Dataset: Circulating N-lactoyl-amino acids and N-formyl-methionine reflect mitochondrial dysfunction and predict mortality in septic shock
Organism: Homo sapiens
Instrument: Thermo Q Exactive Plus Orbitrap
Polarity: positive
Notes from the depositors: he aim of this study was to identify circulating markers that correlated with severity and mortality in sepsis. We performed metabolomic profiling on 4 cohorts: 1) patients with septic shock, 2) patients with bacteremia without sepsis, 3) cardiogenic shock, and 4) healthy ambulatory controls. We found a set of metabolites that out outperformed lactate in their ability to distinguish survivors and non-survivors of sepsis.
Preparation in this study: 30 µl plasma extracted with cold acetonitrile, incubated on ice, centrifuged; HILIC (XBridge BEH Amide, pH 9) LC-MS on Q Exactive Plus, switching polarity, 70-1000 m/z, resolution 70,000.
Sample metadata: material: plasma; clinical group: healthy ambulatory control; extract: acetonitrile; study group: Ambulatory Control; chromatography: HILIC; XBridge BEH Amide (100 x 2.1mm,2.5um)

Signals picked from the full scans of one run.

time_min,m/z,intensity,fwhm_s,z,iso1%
3.93,310.032,2.0e5,7,-,-
3.93,170.081,1.9e5,11,-,-
3.93,270.134,1.9e5,7,-,-
3.93,136.112,1.8e5,7,-,-
3.93,334.011,1.6e5,7,-,-
3.93,274.055,1.3e5,6,-,-
3.93,362.080,1.3e5,5,-,-
3.93,134.027,8.5e4,8,-,-
3.93,157.975,8.0e4,13,-,-
3.93,271.041,6.8e4,5,-,-
3.93,195.149,6.5e4,7,-,-
3.93,126.128,6.2e4,8,-,-
3.93,178.035,6.1e4,12,-,-
3.93,99.026,6.0e4,7,-,-
3.93,178.123,5.9e4,14,-,-
3.93,276.053,5.8e4,5,-,-
3.93,136.048,5.5e4,12,-,-
3.93,197.001,5.3e4,6,-,-
3.93,115.095,4.1e4,22,-,-
3.95,206.022,7.8e4,8,-,-
3.95,236.998,7.5e4,7,-,-
3.95,326.196,7.1e4,8,-,-
3.95,147.047,6.2e4,6,-,-
3.95,386.958,5.6e4,5,-,-
3.97,80.948,6.4e5,6,-,-
3.97,270.170,2.5e5,8,-,-
3.97,224.074,1.5e5,7,-,-
3.97,174.998,8.6e4,8,-,-
3.97,568.347,6.1e4,5,-,-
3.97,281.113,5.7e4,5,-,-
3.97,213.160,5.6e4,14,-,-
3.97,313.101,5.3e4,6,-,-
3.97,88.022,4.9e4,16,-,-
3.99,196.097,2.5e5,6,-,-
3.99,160.133,2.4e5,7,-,-
3.99,75.055,2.1e5,60,-,-
3.99,183.069,1.2e5,10,-,-
3.99,325.096,1.2e5,5,-,-
3.99,179.070,5.2e4,6,-,-
3.99,200.128,4.2e4,5,-,-
4.01,251.128,1.9e5,6,-,-
4.01,307.020,1.8e5,5,-,-
4.01,467.152,1.8e5,10,-,-
4.01,73.076,1.5e5,7,-,-
4.01,399.141,1.4e5,7,-,-
4.01,269.138,1.2e5,5,-,-
4.01,445.170,7.2e4,4,-,-
4.01,421.123,6.8e4,5,-,-
4.01,489.134,6.3e4,6,-,-
4.01,195.088,5.9e4,6,-,-
4.01,554.144,4.6e4,5,-,-
4.03,244.154,1.0e6,7,1,14
4.03,522.154,5.3e5,5,1,22
4.03,104.992,2.6e5,14,-,-
4.03,380.256,1.2e5,22,-,-
4.03,189.067,8.0e4,5,-,-
4.03,176.037,6.3e4,7,-,-
4.03,409.149,6.0e4,5,-,-
4.03,88.112,4.3e4,14,-,-
4.05,157.076,4.6e5,6,-,-
4.05,475.133,4.1e5,7,1,27
4.05,265.035,2.9e5,7,-,-
4.05,196.108,2.8e5,5,-,-
4.05,701.204,2.8e5,6,-,-
4.05,679.222,2.2e5,6,-,-
4.05,462.197,1.9e5,10,-,-
4.05,158.084,1.3e5,5,-,-
4.05,190.098,9.6e4,13,-,-
4.05,264.123,6.6e4,5,-,-
4.05,184.133,6.1e4,8,-,-
4.07,130.065,7.9e5,7,1,10
4.07,431.169,7.0e5,7,1,23
4.07,206.095,6.4e5,7,-,-
4.07,170.060,4.9e5,6,-,-
4.07,390.121,4.9e5,6,-,-
4.07,117.057,3.3e5,5,1,14
4.07,143.073,3.0e5,6,-,-
4.07,142.065,2.0e5,6,-,-
4.07,160.076,1.9e5,9,-,-
4.07,219.076,1.7e5,9,-,-
4.07,453.150,1.6e5,5,-,-
4.07,338.150,1.6e5,6,-,-
4.07,176.128,1.4e5,9,-,-
4.07,221.092,1.3e5,8,-,-
4.07,462.233,1.1e5,9,-,-
4.07,173.071,9.8e4,5,-,-
4.07,97.040,8.0e4,37,-,-
4.07,89.038,5.5e4,6,-,-
4.07,468.155,4.4e4,7,-,-
4.09,132.081,1.1e6,6,1,10
4.09,86.096,7.2e5,8,-,-
4.09,80.049,4.5e5,18,-,-
4.09,502.088,4.0e5,3,-,-
4.09,115.054,2.9e5,6,-,-
4.09,189.068,2.5e5,6,-,-
4.09,293.044,1.9e5,3,-,-
4.09,291.031,1.6e5,9,-,-
4.09,218.093,1.2e5,14,-,-
4.09,427.160,1.1e5,7,-,-
4.09,560.306,1.1e5,5,-,-
